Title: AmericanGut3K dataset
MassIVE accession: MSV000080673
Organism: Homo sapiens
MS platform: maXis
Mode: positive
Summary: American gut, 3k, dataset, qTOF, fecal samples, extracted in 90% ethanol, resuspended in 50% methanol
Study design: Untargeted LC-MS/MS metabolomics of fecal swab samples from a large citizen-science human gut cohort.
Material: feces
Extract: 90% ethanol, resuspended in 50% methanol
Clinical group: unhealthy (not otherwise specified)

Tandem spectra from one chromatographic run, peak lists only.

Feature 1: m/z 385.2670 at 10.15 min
80.9467[22];84.0823[12];87.0471[10];90.9773[11];250.1789[12]
257.1452[10];283.1550[10];321.7816[13];322.3358[20];338.3510[24]
341.1925[23];345.2074[11];383.0904[9];383.2698[100]

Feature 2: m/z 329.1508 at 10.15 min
90.9750[98];158.9614[60];162.9043[43];162.9963[55];163.0709[45]
165.1120[68];236.9551[47];252.2400[53];257.1469[68];282.2878[45]
284.1577[38];303.1603[40];310.3115[53];327.1731[100];327.2135[51]
327.2464[45];327.2784[40]

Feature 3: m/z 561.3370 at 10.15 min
79.0543[5];149.9173[4];173.1194[5];175.1036[5];184.8999[6]
259.8892[4];282.1394[4];301.2076[4];310.3066[9];311.1321[4]
327.3350[9];390.2270[5];391.1137[6];397.0271[5];423.1895[5]
437.1973[6];457.2809[6];479.3195[11];515.1028[4];515.3102[11]
515.3659[5];521.4587[4];536.8757[7];543.0079[6];552.2947[4]
559.1906[4];559.3792[100];559.5215[62]

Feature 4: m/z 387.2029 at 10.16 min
77.9984[3];145.9964[3];157.1467[3];165.1192[3];169.0234[2]
181.9497[3];189.1631[3];218.9164[2];220.9640[3];226.9317[3]
239.0572[2];245.0229[2];267.0404[3];274.2485[2];283.1371[2]
299.1526[3];304.9800[2];322.9715[2];339.8334[3];341.1708[3]
341.1929[5];359.9979[4];371.2267[2];384.3878[3];385.2168[7]
385.2570[22];385.3001[4];387.2012[100]

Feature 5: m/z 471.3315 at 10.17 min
124.1179[4];176.0084[4];177.1241[3];184.8821[3];192.9264[3]
218.0861[4];251.0506[3];262.9666[3];384.9370[2];412.9620[3]
419.7970[5];467.0371[4];468.0467[2];468.2451[4];468.3828[3]
468.4197[7];469.2407[2];469.3969[4];471.3286[100]

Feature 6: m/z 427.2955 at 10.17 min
80.9468[48];90.9762[42];132.9892[38];165.0929[90];192.8724[50]
228.0642[50];258.8798[100];258.9650[52];280.1607[50];388.9780[66]
425.2585[58];425.3011[32];425.3241[60]

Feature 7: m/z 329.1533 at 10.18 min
89.0622[87];90.9782[79];110.0350[87];125.1310[69];158.9704[46]
190.9635[49];192.9638[62];208.1242[62];213.9437[74];221.8608[64]
226.1129[95];244.0412[59];261.0204[49];261.0714[54];268.2897[49]
270.9695[69];283.1464[100];288.0650[67];308.9911[51];327.2149[69]

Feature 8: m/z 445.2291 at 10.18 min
149.0242[10];151.0723[9];226.9481[15];282.2771[17];342.1955[12]
367.1877[15];399.2347[65];400.2382[10];443.2993[100];443.3358[66]

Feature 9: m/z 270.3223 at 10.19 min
92.0498[58];135.0051[54];201.0702[42];227.2577[100]

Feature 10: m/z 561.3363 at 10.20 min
90.9755[11];99.0312[9];126.0694[6];154.0517[5];160.0782[6]
174.1563[6];195.1147[5];203.0410[7];235.1668[6];275.0544[6]
279.0565[5];281.2962[5];282.2794[13];310.3127[5];310.3389[7]
344.9279[5];360.2867[5];415.2336[6];417.0037[6];445.2551[5]
513.3844[5];516.3190[13];527.4178[6];528.2874[6];559.3169[11]
559.3793[100];559.5151[61];561.3293[99]

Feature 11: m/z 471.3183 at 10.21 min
80.9530[61];84.0775[63];137.0925[54];155.0934[39];231.0887[48]
259.0589[87];293.1333[35];299.2678[39];303.1111[54];312.9185[54]
330.1880[52];357.1768[43];409.2253[48];427.2984[63];451.3132[50]
456.1974[37];468.2610[63];468.3099[63];468.4312[61];469.2450[96]
469.3122[76];469.3646[100];469.4271[39]

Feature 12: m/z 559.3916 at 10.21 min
87.0483[52];99.0780[56];101.0728[64];121.1026[64];133.0758[56]
147.1162[46];203.1330[54];204.1293[88];209.0558[68];265.1007[38]
269.2230[58];307.2287[54];390.9815[54];396.9259[64];411.2664[38]
445.2718[62];457.2820[42];470.3017[48];477.3052[46];479.3416[100]
515.3104[78];517.3301[44];544.8850[84];556.3707[56];556.4317[40]
557.3657[44];557.4189[50];557.4455[56]

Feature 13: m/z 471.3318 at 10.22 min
174.9475[6];232.2129[11];283.0611[6];339.1572[4];383.0240[5]
400.9908[7];427.2665[6];437.1769[5];468.3135[4];468.4135[7]
471.3314[100]

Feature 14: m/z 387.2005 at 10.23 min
128.1114[7];135.1087[6];148.9851[6];163.0000[5];177.1045[6]
216.9118[4];258.2166[5];269.2431[9];285.1615[4];296.1910[4]
297.1358[5];318.1399[4];331.2626[4];341.1610[5];341.1978[8]
371.2317[4];385.2275[11];385.2593[36];387.1996[100]

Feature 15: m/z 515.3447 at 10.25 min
133.0886[34];133.9832[28];161.1142[22];163.9555[28];184.8883[46]
186.9018[28];200.7946[25];242.2675[22];245.0988[24];258.8914[28]
283.2700[39];333.1661[40];336.7965[22];362.1686[29];386.2883[27]
457.0257[31];469.3453[25];472.9759[19];474.3156[26];509.3363[28]
512.3833[27];512.5170[30];513.3365[78];513.3694[100];513.4778[28]

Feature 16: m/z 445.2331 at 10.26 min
85.0634[14];109.1010[15];168.0747[17];188.9047[18];279.2001[18]
306.9685[18];311.1854[25];341.2048[19];342.1996[21];343.1951[15]
373.3390[18];377.2196[16];389.2251[21];397.2720[24];405.1875[13]
442.3414[27];443.0475[12];443.3004[100];443.3398[95]

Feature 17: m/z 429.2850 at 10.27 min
90.9751[9];127.0733[4];197.1719[5];290.9652[4];359.1415[4]
381.2610[4];390.9622[4];427.3055[100];429.2885[22]

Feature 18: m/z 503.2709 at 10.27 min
142.0576[32];147.1128[37];175.9508[36];183.9990[29];185.8975[37]
211.0893[21];235.0594[47];264.9911[28];296.9750[29];297.1695[22]
332.9801[22];347.4142[24];357.1770[44];358.7977[27];388.8679[35]
399.2421[53];399.4177[33];437.1983[23];437.9213[22];445.2473[27]
457.2811[100];458.2704[24];459.2874[26];501.2412[23];501.3536[21]

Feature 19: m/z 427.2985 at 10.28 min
80.9475[4];90.9774[13];113.0944[5];149.1180[6];176.0695[5]
176.1467[4];177.0909[4];190.9710[4];198.9952[4];204.1383[4]
208.9126[4];318.9806[3];341.2332[3];350.3445[4];385.2057[3]
390.2285[4];425.4105[8];427.3048[100]

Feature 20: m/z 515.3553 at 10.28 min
87.0446[8];102.9001[3];115.9607[5];171.1389[4];225.0830[5]
246.8092[4];257.1316[7];283.2666[3];288.9463[4];344.9413[6]
377.3429[3];381.7923[4];404.0012[5];445.4203[3];469.3189[7]
469.3698[3];470.3196[3];479.3487[6];512.3667[4];512.4674[4]
512.5047[3];513.3602[8];513.4091[6];513.5200[8];515.3538[100]

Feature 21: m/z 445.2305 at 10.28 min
99.0826[16];107.9703[18];155.1104[8];191.1474[9];272.2437[13]
319.1097[7];371.2405[9];376.9705[10];378.8794[18];383.1991[10]
387.2090[12];399.1741[11];399.2338[37];401.2490[17];429.2540[8]
443.0069[8];443.1773[7];443.2909[79];443.3320[100]

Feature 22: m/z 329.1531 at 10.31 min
88.0761[7];90.0065[4];90.9767[26];188.1528[7];217.8902[4]
222.8736[5];280.2297[4];283.1493[8];304.9211[5];310.2378[8]
311.2786[6];327.2056[5];329.1580[100]

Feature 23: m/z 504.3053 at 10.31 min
168.0736[18];205.1976[16];227.2029[25];335.2231[11];338.0361[20]
347.1861[16];377.2253[16];377.9392[11];379.1707[12];384.8378[14]
388.2601[13];399.2352[16];400.2263[11];412.2622[9];435.1647[9]
437.1736[9];438.1951[12];457.2757[100];458.2244[11];458.2771[9]
459.2965[13];500.9780[11];501.3780[13];502.3225[20];502.3918[15]

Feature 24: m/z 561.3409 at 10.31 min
114.9480[3];124.9368[3];190.8712[3];211.0357[5];222.1618[4]
222.9857[5];226.9536[3];259.0956[5];286.1360[3];302.1457[3]
302.2751[4];310.3101[4];314.9631[6];368.4231[6];399.2478[3]
416.2340[3];457.2802[8];493.1244[4];513.3295[6];513.3785[5]
515.3232[9];516.3314[3];518.9866[3];558.3753[8];558.7969[3]
559.3194[4];559.3828[100];559.5153[34]

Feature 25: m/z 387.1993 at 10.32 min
149.0941[5];191.1834[6];241.1020[3];254.1258[4];255.2264[4]
262.9189[5];277.1051[4];282.8146[12];283.1487[5];304.9864[5]
317.1412[6];324.3178[5];325.9595[4];341.1976[23];371.2348[4]
385.2613[39];387.2010[100]

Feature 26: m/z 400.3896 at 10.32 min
119.0762[3];121.0289[7];199.0785[6];273.0690[4];299.1562[4]
309.2747[8];311.2935[100];312.2978[29];313.2994[4];354.9901[5]
398.2066[4];398.2629[4];398.3351[4];398.3826[6]

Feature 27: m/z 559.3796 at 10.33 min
83.0852[7];87.0469[12];125.0799[4];125.0957[4];171.1420[5]
173.1137[4];253.1336[4];261.2269[5];353.2454[3];355.4332[8]
371.2464[7];372.2349[4];387.2368[4];411.2950[5];457.2778[4]
512.9282[3];515.3196[24];536.3534[7];545.2266[4];556.2227[4]
556.3016[4];556.3781[10];556.5635[4];557.3118[6];557.3853[7]
557.8353[8];559.3798[100]

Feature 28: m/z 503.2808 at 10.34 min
133.0810[6];173.0931[5];326.0182[3];357.1931[4];371.2473[4]
377.1330[4];400.2414[10];404.8309[4];411.2180[4];411.2707[4]
434.0693[4];437.2026[3];439.2667[3];457.2757[18];458.8337[3]
460.9518[5];488.4161[5];497.7128[4];501.3039[9];501.3687[16]
503.2839[100]

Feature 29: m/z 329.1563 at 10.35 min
80.9481[5];90.9777[6];141.0984[4];158.9620[4];186.1400[7]
195.8641[5];207.0921[5];223.1095[5];225.1199[8];232.8649[3]
257.1185[4];262.8957[4];282.9116[4];283.1506[5];283.1759[5]
284.2612[4];284.8108[5];293.2141[3];310.3111[5];311.2205[5]
311.3134[5];327.2023[5];327.3122[5];329.1557[100]

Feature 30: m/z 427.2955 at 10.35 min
90.9753[7];135.0858[4];190.8862[7];198.0218[7];219.2038[10]
244.9744[8];288.9479[6];298.9700[6];300.2408[5];358.9572[6]
386.9786[5];424.2309[4];425.2617[5];427.3014[100]
